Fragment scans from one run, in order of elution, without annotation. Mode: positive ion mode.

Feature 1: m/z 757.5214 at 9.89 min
Peak m/z	height [%]
80.949	1.82
184.886	3.17
755.471	3.17
755.528	2.99
757.518	100.00

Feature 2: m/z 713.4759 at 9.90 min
Peak m/z	height [%]
209.075	3.36
211.093	5.22
379.216	3.36
436.270	3.76
710.478	4.42
711.428	6.10
713.476	100.00

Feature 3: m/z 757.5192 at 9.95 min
Peak m/z	height [%]
81.032	0.79
175.135	1.26
211.095	0.85
754.515	0.89
755.439	1.13
755.491	2.96
755.580	0.90
757.519	100.00

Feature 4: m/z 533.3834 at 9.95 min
Peak m/z	height [%]
158.962	1.99
184.890	7.24
197.082	1.92
281.306	2.52
282.280	4.46
531.392	12.23
533.383	100.00

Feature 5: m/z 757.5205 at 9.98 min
Peak m/z	height [%]
123.042	0.83
181.085	0.88
251.122	0.79
502.271	0.75
706.471	1.07
706.979	0.79
755.180	0.81
755.454	0.95
755.495	0.89
755.549	1.46
757.519	100.00

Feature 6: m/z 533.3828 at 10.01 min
Peak m/z	height [%]
121.099	1.23
184.883	1.37
249.109	1.19
277.141	1.01
282.276	1.57
299.307	0.97
415.278	1.03
531.264	0.93
531.380	3.51
531.438	1.66
531.490	0.89
533.382	100.00

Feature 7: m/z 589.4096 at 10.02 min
Peak m/z	height [%]
184.889	8.51
189.014	5.35
223.095	4.90
251.123	4.97
331.151	5.42
333.179	6.38
587.397	17.35
587.551	100.00
589.411	74.85

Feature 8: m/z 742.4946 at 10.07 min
Peak m/z	height [%]
184.887	4.34
219.102	3.92
739.558	5.42
740.484	3.78
742.496	100.00

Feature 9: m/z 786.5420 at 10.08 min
Peak m/z	height [%]
123.040	3.63
284.811	2.82
285.817	2.02
295.152	1.97
342.770	2.14
369.796	1.94
502.254	1.97
783.536	3.65
784.577	2.65
786.539	100.00

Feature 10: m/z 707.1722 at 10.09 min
Peak m/z	height [%]
123.044	1.97
140.071	2.49
197.079	2.91
284.827	2.38
299.069	1.85
356.071	3.02
357.070	5.49
371.168	1.81
373.095	3.96
704.443	2.56
704.493	4.10
705.494	7.78
707.171	100.00

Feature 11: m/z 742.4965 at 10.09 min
Peak m/z	height [%]
123.043	3.52
137.055	3.56
140.065	3.89
184.886	3.56
323.144	3.19
719.491	4.22
742.493	100.00

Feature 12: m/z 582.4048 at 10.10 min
Peak m/z	height [%]
184.890	7.30
211.093	5.16
558.017	5.04
578.672	7.65
579.420	16.92
579.666	27.59
580.631	5.16
580.669	10.95
582.405	100.00

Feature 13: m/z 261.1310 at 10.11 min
Peak m/z	height [%]
189.089	6.13
259.123	5.08
261.130	100.00

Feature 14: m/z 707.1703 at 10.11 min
Peak m/z	height [%]
140.071	2.29
223.059	2.42
225.047	2.41
277.220	1.11
287.010	1.11
297.080	1.28
299.057	1.18
301.058	1.26
343.020	1.26
355.073	1.87
356.082	1.84
357.072	3.08
361.029	1.43
371.172	1.39
373.094	1.42
429.085	1.27
430.084	1.21
703.503	2.51
704.499	1.74
705.471	5.37
707.171	100.00

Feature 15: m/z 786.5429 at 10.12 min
Peak m/z	height [%]
132.986	1.11
165.088	0.97
184.888	1.17
186.120	1.04
284.811	0.96
477.360	1.29
783.549	1.26
784.548	1.36
786.540	100.00

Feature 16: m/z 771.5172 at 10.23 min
Peak m/z	height [%]
115.078	3.63
117.090	4.54
137.058	4.06
209.081	3.87
216.924	4.54
313.198	5.74
331.211	4.40
389.250	7.89
447.291	4.49
503.323	6.21
505.329	7.26
621.412	4.45
679.466	4.45
769.481	4.45
771.516	100.00

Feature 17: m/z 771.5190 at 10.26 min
Peak m/z	height [%]
80.948	4.08
123.043	6.58
175.132	4.18
381.188	3.93
517.386	4.95
633.427	4.13
769.410	3.88
769.499	6.48
769.546	9.53
771.517	100.00

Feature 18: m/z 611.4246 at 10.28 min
Peak m/z	height [%]
80.947	3.08
184.892	2.86
221.113	3.15
283.264	11.88
609.329	3.91
611.425	100.00

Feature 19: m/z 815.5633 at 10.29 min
Peak m/z	height [%]
184.075	2.89
197.076	1.90
284.810	2.08
812.576	2.17
813.571	3.11
815.562	100.00

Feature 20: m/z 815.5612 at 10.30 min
Peak m/z	height [%]
184.075	3.47
195.100	1.81
197.078	1.44
279.161	1.33
647.444	1.51
813.592	2.00
815.563	100.00

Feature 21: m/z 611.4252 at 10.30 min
Peak m/z	height [%]
179.068	3.85
184.888	8.37
235.134	3.67
265.104	3.58
283.262	7.34
295.153	3.80
307.150	4.89
355.068	4.48
609.297	3.85
611.424	100.00

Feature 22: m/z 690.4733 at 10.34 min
Peak m/z	height [%]
137.054	5.94
190.900	11.30
193.081	6.59
253.106	6.59
342.771	5.58
369.188	5.50
425.210	7.10
687.484	19.34
687.558	11.80
688.503	6.45
690.471	100.00

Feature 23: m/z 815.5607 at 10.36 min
Peak m/z	height [%]
117.091	0.67
311.154	0.72
447.292	1.23
501.252	0.70
745.511	0.65
795.535	1.02
813.510	0.74
813.610	1.15
815.562	100.00

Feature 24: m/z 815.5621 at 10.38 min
Peak m/z	height [%]
111.081	0.66
117.091	1.52
157.121	0.89
184.072	0.95
193.080	0.63
563.373	0.73
764.490	0.70
780.477	0.68
813.554	1.19
815.561	100.00

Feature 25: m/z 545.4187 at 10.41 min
Peak m/z	height [%]
101.061	9.95
123.042	14.87
261.146	100.00
262.148	14.39
542.416	9.11
543.399	21.70

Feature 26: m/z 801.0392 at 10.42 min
Peak m/z	height [%]
80.951	5.17
117.090	7.55
157.102	9.86
175.136	8.91
186.122	12.17
291.214	6.05
389.254	11.15
447.290	14.69
505.334	11.02
563.379	8.97
621.424	13.87
679.449	6.46
737.492	8.91
738.524	6.19
797.614	5.24
797.809	5.24
798.517	6.25
799.535	18.76
801.044	100.00

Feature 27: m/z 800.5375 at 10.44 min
Peak m/z	height [%]
123.043	7.71
140.066	5.94
157.104	4.27
175.138	4.50
279.155	5.88
284.814	5.77
389.244	4.61
429.291	4.66
447.294	4.66
679.461	5.66
724.009	4.50
797.559	5.27
800.539	100.00

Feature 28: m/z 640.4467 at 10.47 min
Peak m/z	height [%]
80.948	2.58
138.908	3.17
181.082	2.67
204.147	2.46
211.094	3.64
223.096	2.58
283.264	13.28
311.292	6.56
411.366	6.28
637.463	3.85
638.603	3.82
640.444	100.00

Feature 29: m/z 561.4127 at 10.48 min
Peak m/z	height [%]
207.098	5.51
249.105	6.48
281.291	8.29
282.280	20.84
299.305	5.71
310.313	15.75
558.495	6.41
559.280	5.29
559.413	22.02
559.511	30.86
561.410	100.00

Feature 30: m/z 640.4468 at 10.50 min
Peak m/z	height [%]
205.086	3.39
209.079	3.15
237.114	5.03
283.264	12.13
284.816	3.83
311.296	10.69
312.292	3.87
367.172	3.11
385.196	3.19
637.451	5.94
638.406	3.07
638.604	3.15
640.447	100.00

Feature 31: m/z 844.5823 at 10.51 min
Peak m/z	height [%]
142.937	3.27
164.917	1.97
175.132	2.27
264.841	2.64
351.172	2.06
842.551	1.97
844.583	100.00

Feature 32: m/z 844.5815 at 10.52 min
Peak m/z	height [%]
123.042	1.58
137.058	2.92
142.938	3.67
186.123	1.21
264.839	1.47
342.772	1.52
841.564	1.50
841.688	1.79
842.623	1.29
844.582	100.00

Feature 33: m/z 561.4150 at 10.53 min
Peak m/z	height [%]
123.042	5.23
184.886	6.93
209.080	4.02
282.280	17.64
309.327	4.31
310.311	6.20
314.200	4.75
327.336	6.54
447.292	4.50
559.130	5.33
559.419	13.18
559.514	15.50
561.413	100.00

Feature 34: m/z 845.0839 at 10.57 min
Peak m/z	height [%]
142.941	0.96
175.137	0.66
190.903	0.81
253.101	0.71
291.216	0.72
309.164	0.67
679.453	0.67
841.323	1.05
841.578	0.76
841.632	0.80
843.570	3.84
845.085	100.00

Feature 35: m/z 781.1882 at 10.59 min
Peak m/z	height [%]
167.057	2.29
197.078	1.82
223.067	5.69
281.054	3.10
299.064	7.45
300.072	1.80
301.059	3.24
343.020	2.06
355.071	9.27
356.069	5.96
357.070	13.10
358.070	5.29
359.026	1.87
360.030	2.10
361.021	2.69
371.110	2.39
372.105	2.17
373.092	2.53
429.086	1.82
430.096	3.50
431.091	2.65
778.517	2.65
781.189	100.00

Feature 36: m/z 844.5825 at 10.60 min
Peak m/z	height [%]
117.091	0.98
142.938	1.53
389.247	1.30
505.331	1.04
783.168	0.69
784.198	0.66
793.523	0.65
841.592	0.73
844.581	100.00

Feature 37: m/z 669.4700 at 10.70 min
Peak m/z	height [%]
80.951	4.03
164.083	3.87
235.128	4.33
237.106	3.93
284.811	4.08
311.291	11.42
312.294	4.53
325.159	5.69
666.645	4.93
667.341	4.08
667.403	6.95
669.468	100.00

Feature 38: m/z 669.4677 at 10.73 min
Peak m/z	height [%]
80.948	3.92
123.041	7.58
140.068	3.61
181.082	3.48
284.815	7.27
295.150	3.75
311.291	9.95
351.210	5.08
667.369	3.88
667.423	4.33
669.465	100.00

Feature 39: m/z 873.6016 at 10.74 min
Peak m/z	height [%]
107.969	2.08
123.041	2.21
190.899	3.26
371.162	2.68
873.604	100.00

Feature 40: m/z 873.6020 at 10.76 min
Peak m/z	height [%]
371.170	1.39
421.240	1.39
871.451	1.20
873.602	100.00

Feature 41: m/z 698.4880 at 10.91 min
Peak m/z	height [%]
123.042	3.78
173.155	3.96
190.904	9.81
365.195	4.18
417.221	8.73
419.240	4.14
698.487	100.00

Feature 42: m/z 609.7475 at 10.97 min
Peak m/z	height [%]
95.086	3.83
123.042	3.13
195.102	4.18
222.123	2.98
237.108	4.14
279.273	4.18
282.281	5.53
295.144	3.75
308.292	2.98
319.110	3.06
606.440	6.04
607.309	5.76
607.402	4.61
609.747	100.00

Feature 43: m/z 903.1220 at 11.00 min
Peak m/z	height [%]
175.128	1.74
181.083	2.02
393.223	1.67
425.235	2.43
901.615	4.74
903.124	100.00

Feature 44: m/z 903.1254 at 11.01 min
Peak m/z	height [%]
235.096	1.84
737.508	2.10
901.607	2.34
903.123	100.00

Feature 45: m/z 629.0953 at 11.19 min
Peak m/z	height [%]
107.968	2.75
123.040	5.78
169.048	2.56
190.903	2.64
197.079	3.51
237.111	2.56
317.172	6.40
339.145	3.16
626.297	3.16
626.387	2.05
626.498	2.05
627.291	3.45
627.430	2.46
627.523	2.67
629.094	100.00

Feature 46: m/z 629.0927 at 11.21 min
Peak m/z	height [%]
123.041	3.70
181.084	2.45
237.109	3.14
295.107	2.25
311.146	1.77
317.172	8.33
318.173	2.98
349.199	1.71
369.188	1.57
627.266	2.11
627.405	2.31
627.515	2.45
629.094	100.00

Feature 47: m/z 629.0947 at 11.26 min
Peak m/z	height [%]
123.039	1.53
181.081	1.87
195.100	1.18
197.081	1.05
267.125	0.96
293.133	0.83
295.150	1.22
317.173	4.91
318.175	1.42
319.185	1.25
325.160	1.00
335.153	0.99
337.166	1.20
438.295	1.66
447.286	0.94
621.415	1.06
626.398	1.11
627.277	1.30
627.418	0.79
627.536	1.40
629.094	100.00

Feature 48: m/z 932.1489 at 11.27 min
Peak m/z	height [%]
237.107	2.53
309.166	2.20
930.645	3.97
932.146	100.00

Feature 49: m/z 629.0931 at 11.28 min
Peak m/z	height [%]
80.948	0.71
121.062	1.38
197.075	0.91
207.099	0.77
211.096	0.69
255.119	1.15
265.106	0.67
295.110	0.75
317.176	3.01
318.176	0.95
327.143	0.84
329.154	0.73
351.174	0.74
369.152	0.81
389.254	0.84
563.365	0.72
621.406	0.67
626.324	0.74
626.393	1.42
627.448	0.86
627.489	0.85
629.093	100.00

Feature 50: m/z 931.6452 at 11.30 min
Peak m/z	height [%]
181.077	2.57
931.648	100.00

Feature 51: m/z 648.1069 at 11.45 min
Peak m/z	height [%]
80.948	1.39
123.042	2.38
223.095	1.73
333.128	1.43
481.230	1.58
645.478	1.63
646.469	2.55
648.108	100.00

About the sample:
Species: Homo sapiens
Instrument: maXis
Study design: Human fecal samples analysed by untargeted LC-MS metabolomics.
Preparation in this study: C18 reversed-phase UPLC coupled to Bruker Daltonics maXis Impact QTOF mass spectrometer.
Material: feces
Method: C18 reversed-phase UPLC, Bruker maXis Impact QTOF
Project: ONR - Human- QTOF
Repository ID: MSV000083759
